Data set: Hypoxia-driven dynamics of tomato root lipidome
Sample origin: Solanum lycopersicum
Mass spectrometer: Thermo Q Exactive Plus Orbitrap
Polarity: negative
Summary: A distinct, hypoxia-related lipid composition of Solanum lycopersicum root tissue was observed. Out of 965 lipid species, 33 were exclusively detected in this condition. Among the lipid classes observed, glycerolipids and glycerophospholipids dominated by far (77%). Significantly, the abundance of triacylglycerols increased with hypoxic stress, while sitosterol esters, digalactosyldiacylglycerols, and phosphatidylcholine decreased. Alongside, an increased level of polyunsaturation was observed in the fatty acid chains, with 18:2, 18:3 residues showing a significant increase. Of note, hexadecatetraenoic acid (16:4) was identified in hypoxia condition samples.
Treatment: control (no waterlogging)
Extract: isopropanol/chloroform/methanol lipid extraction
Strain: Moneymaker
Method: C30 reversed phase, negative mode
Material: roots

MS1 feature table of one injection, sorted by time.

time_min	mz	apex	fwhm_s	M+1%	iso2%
5.95	257.9086	2.3e5	48	-	-
5.95	144.9174	9.1e4	17	-	-
5.95	301.9040	7.8e4	53	-	-
5.95	244.8486	7.6e4	50	-	-
5.95	144.9799	7.5e4	43	-	-
5.95	241.9135	7.0e4	47	-	-
5.98	228.8535	5.5e4	67	-	-
6.00	148.9379	7.8e4	22	-	-
6.03	287.9037	7.6e4	53	-	-
6.05	418.8763	7.7e4	50	-	-
6.07	160.8916	1.1e5	55	-	-
6.10	343.2491	5.7e4	26	-	-
6.12	665.3579	1.8e5	10	36	-
6.14	213.9181	1.1e5	47	-	-
6.16	304.8985	1.6e5	62	-	-
6.16	127.0388	9.3e4	58	-	-
6.16	158.8921	7.1e4	22	-	-
6.16	112.9463	6.4e4	9	-	-
6.16	214.9088	5.9e4	26	-	-
6.16	116.9691	5.6e4	13	-	-
6.21	552.3308	9.1e4	13	-	-
6.30	112.9805	9.1e4	21	-	-
6.34	193.9311	5.7e4	9	-	-
6.35	417.8759	1.9e5	50	-	-
6.35	158.8921	7.4e4	32	-	-
6.38	371.8858	6.6e4	14	-	-
6.40	210.9159	1.1e5	56	-	-
6.42	115.9154	1.1e5	22	-	-
6.44	405.2682	6.3e4	7	-	-
6.44	116.8866	5.9e4	30	-	-
6.50	299.2593	7.2e4	23	-	-
6.53	100.9245	4.3e5	26	-	-
6.53	160.8916	1.1e5	57	-	-
6.53	144.9164	9.2e4	62	-	-
6.53	179.8915	7.7e4	62	-	-
6.55	121.0281	2.1e5	12	-	-
6.55	486.3520	5.8e4	22	-	-
6.62	112.9974	5.8e4	9	-	-
6.65	112.9800	1.4e5	13	-	-
6.65	383.2593	9.4e4	19	-	-
6.65	159.0389	8.4e4	30	-	-
6.67	112.9807	1.4e5	39	-	-
6.67	501.3141	1.1e5	17	-	-
6.67	597.1889	8.0e4	35	-	-
6.70	112.9802	1.5e5	31	-	-
6.70	384.1613	1.4e5	19	-	-
6.70	158.9690	8.9e4	22	-	-
6.73	115.9607	8.9e4	11	-	-
6.73	655.1598	7.9e4	16	50	32
6.73	159.0408	7.7e4	17	-	-
6.75	112.9457	1.4e5	21	-	-
6.75	679.3738	9.9e4	11	45	-
6.75	398.1615	8.5e4	19	-	-
6.75	551.1990	5.7e4	19	44	-
6.78	146.9208	2.7e5	135	-	-
6.78	248.9604	2.2e5	17	-	-
6.78	485.3486	1.9e5	23	-	-
6.78	294.9505	7.1e4	24	-	-
6.78	468.1433	6.7e4	16	-	-
6.78	643.1788	5.6e4	36	-	-
6.81	339.2330	4.2e5	20	30	-
6.81	514.1332	2.1e5	17	40	-
6.81	255.2330	1.7e5	17	17	-
6.81	301.2386	1.2e5	19	-	-
6.81	158.9676	1.1e5	17	-	-
6.81	437.2058	9.7e4	19	-	-
6.81	353.1639	7.8e4	16	-	-
6.81	610.3908	5.2e4	9	-	-
6.83	158.9110	7.4e4	16	-	-
6.83	367.2854	6.2e4	12	-	-
6.86	204.9398	7.6e4	48	-	-
6.86	858.5496	5.3e4	35	-	-
6.93	100.9245	4.0e5	19	-	-
6.93	113.0230	1.8e5	14	-	-
6.93	116.9677	5.8e4	35	-	-
6.96	130.9277	2.8e5	11	-	-
6.99	115.9152	1.3e5	39	-	-
6.99	194.0351	9.9e4	494	-	-
6.99	144.9161	9.7e4	17	-	-
6.99	127.0388	7.6e4	14	-	-
7.02	101.9323	5.2e5	57	-	-
7.07	499.3643	4.4e5	24	37	-
7.07	112.9448	1.2e5	19	-	-
7.07	596.3936	1.2e5	21	41	-
7.07	115.8790	1.1e5	50	-	-
7.07	655.1593	6.4e4	8	-	-
7.07	116.8857	6.3e4	46	-	-
7.10	381.1740	3.8e5	16	16	-
7.10	281.2487	8.9e4	16	-	-
7.10	540.1491	8.5e4	18	52	-
7.10	158.9813	8.3e4	22	-	-
7.10	410.1767	7.6e4	16	21	-
7.12	127.0388	8.3e4	72	-	-
7.12	327.2543	5.9e4	30	-	-
7.17	203.8831	6.3e4	38	-	-
7.20	781.4746	6.6e4	19	-	-
7.22	173.9253	4.2e5	47	-	-
7.22	163.8963	1.4e5	14	-	-
7.22	135.8936	1.4e5	35	-	-
7.22	293.8699	1.1e5	17	-	-
7.22	179.8914	1.1e5	16	-	-
7.22	170.8323	9.6e4	8	-	-
7.22	112.9977	8.9e4	39	-	-
7.22	132.8990	8.0e4	20	-	-
7.22	144.9785	7.4e4	20	-	-
7.22	241.9135	7.2e4	24	-	-
7.22	277.8748	6.7e4	17	-	-
7.22	196.8538	6.5e4	17	-	-
7.25	322.7977	6.2e4	19	-	-
7.28	257.9085	2.0e5	20	-	-
7.28	670.4458	1.1e5	10	40	-
7.31	115.9152	1.2e5	30	-	-
7.31	116.9234	7.4e4	81	-	-
7.31	856.5345	7.2e4	24	53	-
7.33	101.9323	5.0e5	19	-	-
7.33	508.3408	4.9e5	11	32	-
7.33	213.9181	9.0e4	25	-	-
7.36	131.9144	2.7e5	119	-	-
7.36	201.8584	1.8e5	334	-	-
7.36	115.9596	1.2e5	29	-	-
7.36	566.3463	8.5e4	13	-	-
7.36	116.9680	6.3e4	27	-	-
7.38	100.9245	4.3e5	14	-	-
7.38	259.9007	3.1e5	334	9	-
7.38	160.8915	9.1e4	8	-	-
7.38	144.9163	8.0e4	34	-	-
7.46	414.1717	1.9e5	17	-	-
7.46	159.0391	9.8e4	25	-	-
7.46	627.4114	5.3e4	14	-	-
7.49	100.9447	5.4e4	139	-	-
7.51	369.1740	9.2e4	15	32	-
7.51	112.9977	6.9e4	10	-	-
7.54	703.5051	9.0e4	20	42	-
7.58	465.3045	1.8e5	9	35	-
7.58	309.2073	1.7e5	20	23	-
7.58	768.4823	6.7e4	24	-	-
7.61	112.9461	1.3e5	28	-	-
7.61	158.9675	1.1e5	18	-	-
7.61	113.0240	9.1e4	9	-	-
7.61	158.9109	8.2e4	10	-	-
7.61	159.0410	6.5e4	9	-	-
7.63	112.9801	1.8e5	32	-	-
7.63	112.9807	1.4e5	12	-	-
7.63	115.9154	1.3e5	49	-	-
7.63	343.8524	1.2e5	35	-	-
7.63	158.9814	9.5e4	29	-	-
7.63	403.3067	9.2e4	17	-	-
7.63	248.9604	7.4e4	20	-	-
7.66	114.9327	5.2e5	251	-	-
7.66	158.9087	7.8e4	27	-	-
7.69	115.8788	1.1e5	28	-	-
7.69	513.3797	9.0e4	20	35	-
7.69	116.8861	5.9e4	26	-	-
7.74	341.2699	5.4e4	9	-	-
7.76	693.3894	7.0e4	8	-	-
7.76	144.9782	6.7e4	17	-	-
7.84	561.3797	2.7e5	9	34	-
7.84	605.4062	2.2e5	9	30	-
7.84	213.9181	8.6e4	35	-	-
7.84	331.8288	6.8e4	105	-	-
7.84	158.8921	6.3e4	43	-	-
7.87	641.4273	1.6e5	8	43	-
7.87	642.3472	9.3e4	6	-	-
7.87	144.9169	8.4e4	53	-	-
7.87	596.3570	6.4e4	14	-	-
7.92	369.1740	5.7e4	6	-	-
7.95	118.9314	1.1e5	367	-	-
7.97	213.9102	1.7e5	134	-	-
8.03	100.9245	4.4e5	45	-	-
8.03	163.8964	9.5e4	70	-	-
8.03	260.8991	9.3e4	222	-	-
8.03	241.9134	6.0e4	67	-	-
8.05	121.0282	3.0e5	121	-	-
8.05	116.9237	9.3e4	77	-	-
8.05	144.9175	9.0e4	61	-	-
8.08	144.9789	7.8e4	27	-	-
8.08	116.9681	7.0e4	44	-	-
8.08	458.4217	7.0e4	19	-	-
8.11	159.9818	6.6e4	139	-	-
8.13	610.4095	1.4e5	16	35	-
8.13	115.9153	1.4e5	18	-	-
8.13	115.8780	1.0e5	16	-	-
8.13	196.8539	6.7e4	28	-	-
8.16	112.9805	1.4e5	25	-	-
8.16	606.4096	9.9e4	19	47	-
8.16	627.4480	8.6e4	16	-	-
8.16	527.3957	6.8e4	10	-	-
8.19	129.0545	2.0e5	950	-	-
8.19	160.8917	1.5e5	78	-	-
8.19	206.8827	1.0e5	67	-	-
8.19	148.9379	8.6e4	147	-	-
8.19	158.8922	8.1e4	37	-	-
8.19	203.8831	7.2e4	54	-	-
8.21	134.9206	2.0e5	137	-	-
8.21	159.0395	8.0e4	48	-	-
8.21	115.9405	6.6e4	158	-	-
8.24	131.9144	3.2e5	90	12	-
8.24	605.4064	3.1e5	18	-	-
8.24	112.9806	1.6e5	21	-	-
8.24	115.9153	1.5e5	19	-	-
